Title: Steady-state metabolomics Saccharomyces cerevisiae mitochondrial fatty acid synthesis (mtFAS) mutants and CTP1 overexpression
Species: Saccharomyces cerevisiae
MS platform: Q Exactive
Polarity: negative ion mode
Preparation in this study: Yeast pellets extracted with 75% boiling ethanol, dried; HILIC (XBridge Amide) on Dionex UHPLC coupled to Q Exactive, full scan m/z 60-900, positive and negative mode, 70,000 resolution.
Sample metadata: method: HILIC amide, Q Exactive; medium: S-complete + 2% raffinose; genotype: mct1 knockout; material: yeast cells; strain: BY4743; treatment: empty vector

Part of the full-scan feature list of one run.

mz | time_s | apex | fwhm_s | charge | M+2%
111.020 | 385 | 2.4e7 | 2 | 1 | 2
267.074 | 389 | 3.5e7 | 2 | 1 | 1
188.093 | 396 | 1.2e8 | 3 | 1 | 1
385.179 | 396 | 1.8e7 | 1 | 1 | 3
188.093 | 399 | 4.2e7 | 1 | 1 | -
218.103 | 401 | 4.4e7 | 2 | 1 | -
164.072 | 402 | 1.1e8 | 1 | 1 | -
203.083 | 402 | 3.4e7 | 1 | 1 | -
218.103 | 403 | 2.0e7 | 1 | 1 | -
164.072 | 403 | 2.0e8 | 1 | 1 | -
203.083 | 403 | 1.0e8 | 1 | 1 | 1
147.045 | 403 | 3.3e7 | 1 | 1 | -
188.093 | 403 | 2.0e7 | 1 | 1 | -
203.083 | 406 | 1.1e8 | 1 | - | -
147.045 | 406 | 2.7e7 | 1 | - | -
164.072 | 406 | 2.3e8 | 1 | 1 | -
130.088 | 408 | 1.6e8 | 2 | 1 | -
132.868 | 408 | 2.8e7 | 4 | - | -
160.062 | 408 | 2.1e7 | 1 | 1 | -
134.865 | 408 | 1.8e7 | 3 | - | -
164.072 | 409 | 2.2e8 | 2 | 1 | -
203.083 | 409 | 1.6e8 | 1 | 1 | -
147.045 | 409 | 2.9e7 | 2 | 1 | -
111.020 | 412 | 2.4e7 | 1 | - | -
175.061 | 412 | 1.7e7 | 1 | - | -
203.083 | 413 | 3.8e8 | 3 | 1 | 1
147.045 | 413 | 6.0e7 | 2 | 1 | 1
164.072 | 413 | 4.3e8 | 3 | 1 | -
130.088 | 413 | 4.2e8 | 1 | 1 | -
157.026 | 414 | 6.6e8 | 1 | 1 | 1
113.036 | 414 | 3.7e8 | 1 | 1 | -
256.951 | 414 | 8.0e7 | 2 | - | -
238.940 | 414 | 2.4e7 | 2 | - | -
114.020 | 414 | 2.1e7 | 1 | - | -
111.020 | 414 | 2.1e7 | 1 | - | -
315.058 | 414 | 1.9e7 | 1 | 1 | -
147.045 | 416 | 3.6e7 | 1 | 1 | -
204.086 | 416 | 2.1e7 | 1 | 1 | -
157.026 | 416 | 1.1e9 | 1 | 1 | 1
113.036 | 416 | 7.0e8 | 1 | 1 | -
